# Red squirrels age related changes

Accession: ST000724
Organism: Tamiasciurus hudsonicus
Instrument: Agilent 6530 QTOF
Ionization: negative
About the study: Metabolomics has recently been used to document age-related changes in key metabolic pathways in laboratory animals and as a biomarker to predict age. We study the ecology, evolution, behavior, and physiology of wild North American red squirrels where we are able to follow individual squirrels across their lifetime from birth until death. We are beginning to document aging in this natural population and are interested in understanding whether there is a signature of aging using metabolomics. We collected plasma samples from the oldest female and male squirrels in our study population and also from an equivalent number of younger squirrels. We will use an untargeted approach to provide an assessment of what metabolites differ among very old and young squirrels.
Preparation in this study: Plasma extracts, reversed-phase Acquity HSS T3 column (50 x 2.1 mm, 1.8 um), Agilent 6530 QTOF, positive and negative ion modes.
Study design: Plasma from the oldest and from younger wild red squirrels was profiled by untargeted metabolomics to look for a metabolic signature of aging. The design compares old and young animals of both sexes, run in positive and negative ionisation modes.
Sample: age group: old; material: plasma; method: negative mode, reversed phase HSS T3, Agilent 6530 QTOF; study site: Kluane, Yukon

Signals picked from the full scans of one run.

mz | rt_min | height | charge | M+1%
329.234 | 21.37 | 1.7e3 | - | -
584.357 | 21.38 | 5.6e3 | 1 | 31
560.300 | 21.39 | 1.8e3 | 1 | 44
458.313 | 21.41 | 6.4e3 | 1 | 33
512.300 | 21.41 | 5.9e3 | 1 | 30
536.300 | 21.41 | 2.6e3 | - | -
578.273 | 21.42 | 1.8e3 | 1 | 37
510.280 | 21.43 | 8.0e3 | - | -
377.270 | 21.43 | 2.2e3 | - | -
577.265 | 21.43 | 2.1e3 | - | -
269.212 | 21.44 | 5.2e3 | 1 | 17
661.361 | 21.44 | 1.6e3 | 1 | 27
267.197 | 21.45 | 6.5e3 | 1 | 18
313.238 | 21.45 | 2.6e3 | 1 | 25
241.181 | 21.45 | 2.4e3 | 1 | 14
373.259 | 21.47 | 3.2e3 | 1 | 26
524.300 | 21.47 | 2.4e3 | 1 | 38
553.250 | 21.50 | 1.8e3 | - | -
265.149 | 21.51 | 6.7e3 | 1 | 18
319.227 | 21.51 | 2.4e3 | - | -
637.361 | 21.52 | 3.1e3 | 1 | 48
579.282 | 21.52 | 1.7e3 | - | -
605.368 | 21.52 | 3.0e3 | 1 | 38
423.274 | 21.52 | 2.3e3 | 1 | 33
309.202 | 21.52 | 2.1e3 | - | -
339.217 | 21.53 | 2.6e3 | - | -
452.300 | 21.53 | 1.9e3 | - | -
469.364 | 21.54 | 6.1e3 | 1 | 30
134.894 | 21.54 | 3.9e3 | - | -
375.239 | 21.54 | 3.7e3 | - | -
387.239 | 21.54 | 2.6e3 | 1 | 28
307.204 | 21.54 | 2.3e3 | - | -
505.338 | 21.54 | 1.8e3 | - | -
461.275 | 21.56 | 2.4e3 | 1 | 31
536.300 | 21.56 | 2.0e3 | - | -
843.376 | 21.56 | 1.7e3 | 1 | 48
410.194 | 21.57 | 6.0e3 | 2 | 48
753.909 | 21.57 | 5.8e3 | - | -
269.212 | 21.57 | 3.7e3 | 1 | 27
394.189 | 21.57 | 2.5e3 | 2 | 49
